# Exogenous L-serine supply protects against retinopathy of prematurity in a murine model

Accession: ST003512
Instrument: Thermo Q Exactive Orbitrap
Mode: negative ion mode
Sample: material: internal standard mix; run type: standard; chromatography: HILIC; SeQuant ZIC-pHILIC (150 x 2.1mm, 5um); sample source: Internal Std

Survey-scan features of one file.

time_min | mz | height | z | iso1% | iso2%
6.19 | 187.0976 | 2.2e4 | - | - | -
6.19 | 227.0673 | 1.8e4 | - | - | -
6.19 | 109.0505 | 1.4e4 | - | - | -
6.19 | 129.0318 | 1.1e4 | - | - | -
6.19 | 83.0100 | 1.0e4 | - | - | -
6.19 | 168.0804 | 9.4e3 | - | - | -
6.19 | 228.0990 | 9.0e3 | - | - | -
6.19 | 130.9297 | 8.9e3 | - | - | -
6.19 | 293.1259 | 8.8e3 | - | - | -
6.19 | 109.0599 | 8.5e3 | - | - | -
6.19 | 280.0941 | 8.4e3 | - | - | -
6.19 | 245.0780 | 8.3e3 | - | - | -
6.19 | 211.0804 | 7.8e3 | - | - | -
6.19 | 291.1100 | 7.6e3 | - | - | -
6.19 | 132.0826 | 7.6e3 | - | - | -
6.19 | 211.0975 | 7.0e3 | - | - | -
6.19 | 194.0920 | 7.0e3 | - | - | -
6.19 | 131.0619 | 6.9e3 | - | - | -
6.19 | 186.0850 | 6.8e3 | - | - | -
6.19 | 91.0128 | 6.7e3 | - | - | -
6.19 | 145.0141 | 6.3e3 | - | - | -
6.24 | 188.0644 | 9.7e3 | - | - | -
6.24 | 103.0289 | 9.5e3 | - | - | -
6.24 | 105.0319 | 8.9e3 | - | - | -
6.26 | 279.1100 | 1.2e4 | - | - | -
6.26 | 254.0785 | 9.5e3 | - | - | -
6.26 | 91.0446 | 6.4e3 | - | - | -
6.28 | 107.0153 | 2.7e4 | - | - | -
6.28 | 215.0672 | 1.9e4 | - | - | -
6.28 | 195.9044 | 1.3e4 | - | - | -
6.28 | 134.0426 | 1.3e4 | - | - | -
6.28 | 97.0031 | 1.2e4 | - | - | -
6.28 | 218.9749 | 8.9e3 | - | - | -
6.28 | 265.1194 | 8.5e3 | - | - | -
6.28 | 277.1432 | 8.2e3 | - | - | -
6.28 | 215.0754 | 7.4e3 | - | - | -
6.28 | 195.9380 | 6.0e3 | - | - | -
6.33 | 94.9963 | 2.0e4 | - | - | -
6.33 | 85.0394 | 9.6e3 | - | - | -
6.35 | 78.3843 | 1.1e4 | - | - | -
6.35 | 462.3073 | 8.5e3 | - | - | -
6.35 | 309.1515 | 8.0e3 | - | - | -
6.37 | 279.6667 | 7.8e3 | - | - | -
6.37 | 109.0030 | 7.8e3 | - | - | -
6.37 | 294.8869 | 7.4e3 | - | - | -
6.39 | 227.0922 | 8.6e3 | - | - | -
6.39 | 100.6802 | 8.6e3 | - | - | -
6.39 | 93.0194 | 7.3e3 | - | - | -
6.39 | 462.3052 | 7.0e3 | - | - | -
6.41 | 471.1168 | 8.6e3 | - | - | -
6.41 | 313.1741 | 8.1e3 | - | - | -
6.41 | 323.1676 | 7.9e3 | - | - | -
6.41 | 327.1897 | 7.9e3 | - | - | -
6.41 | 145.0141 | 7.3e3 | - | - | -
6.41 | 76.9565 | 6.7e3 | - | - | -
6.44 | 230.0670 | 1.1e4 | - | - | -
6.44 | 239.0674 | 8.8e3 | - | - | -
6.44 | 256.1190 | 6.5e3 | - | - | -
6.44 | 139.0134 | 6.3e3 | - | - | -
6.44 | 227.0345 | 6.1e3 | - | - | -
6.46 | 140.9848 | 9.1e3 | - | - | -
6.48 | 273.1095 | 8.4e3 | - | - | -
6.48 | 311.2943 | 7.4e3 | - | - | -
6.48 | 112.9842 | 6.2e3 | - | - | -
6.50 | 133.9903 | 3.5e4 | - | - | -
6.50 | 107.0555 | 1.7e4 | - | - | -
6.50 | 126.0658 | 9.9e3 | - | - | -
6.50 | 83.0100 | 9.0e3 | - | - | -
6.50 | 294.1097 | 9.0e3 | - | - | -
6.50 | 132.0306 | 7.1e3 | - | - | -
6.53 | 241.0011 | 7.3e3 | - | - | -
6.53 | 276.0991 | 7.1e3 | - | - | -
6.55 | 134.0456 | 1.9e4 | - | - | -
6.55 | 84.7011 | 1.1e4 | - | - | -
6.55 | 226.0915 | 9.4e3 | - | - | -
6.55 | 118.9919 | 7.8e3 | - | - | -
6.55 | 156.0301 | 7.7e3 | - | - | -
6.55 | 188.0200 | 7.4e3 | - | - | -
6.55 | 132.0283 | 7.3e3 | - | - | -
6.55 | 144.0188 | 7.0e3 | - | - | -
6.55 | 263.1038 | 6.6e3 | - | - | -
6.57 | 139.9975 | 1.5e4 | - | - | -
6.57 | 88.4884 | 8.4e3 | - | - | -
6.57 | 202.1084 | 7.3e3 | - | - | -
6.59 | 73.0282 | 1.8e4 | - | - | -
6.59 | 183.0297 | 1.0e4 | - | - | -
6.59 | 221.1031 | 9.3e3 | - | - | -
6.59 | 103.0288 | 9.1e3 | - | - | -
6.59 | 217.0910 | 7.6e3 | - | - | -
6.59 | 143.0474 | 6.7e3 | - | - | -
6.59 | 629.2438 | 6.4e3 | - | - | -
6.62 | 191.0753 | 8.4e3 | - | - | -
6.62 | 132.0318 | 8.3e3 | - | - | -
6.62 | 283.1302 | 7.8e3 | - | - | -
6.62 | 195.0873 | 7.4e3 | - | - | -
6.64 | 231.0873 | 6.5e3 | - | - | -
6.66 | 485.1325 | 2.5e4 | - | - | -
6.66 | 128.0338 | 1.1e4 | - | - | -
6.66 | 188.9643 | 9.4e3 | - | - | -
6.66 | 309.1519 | 8.3e3 | - | - | -
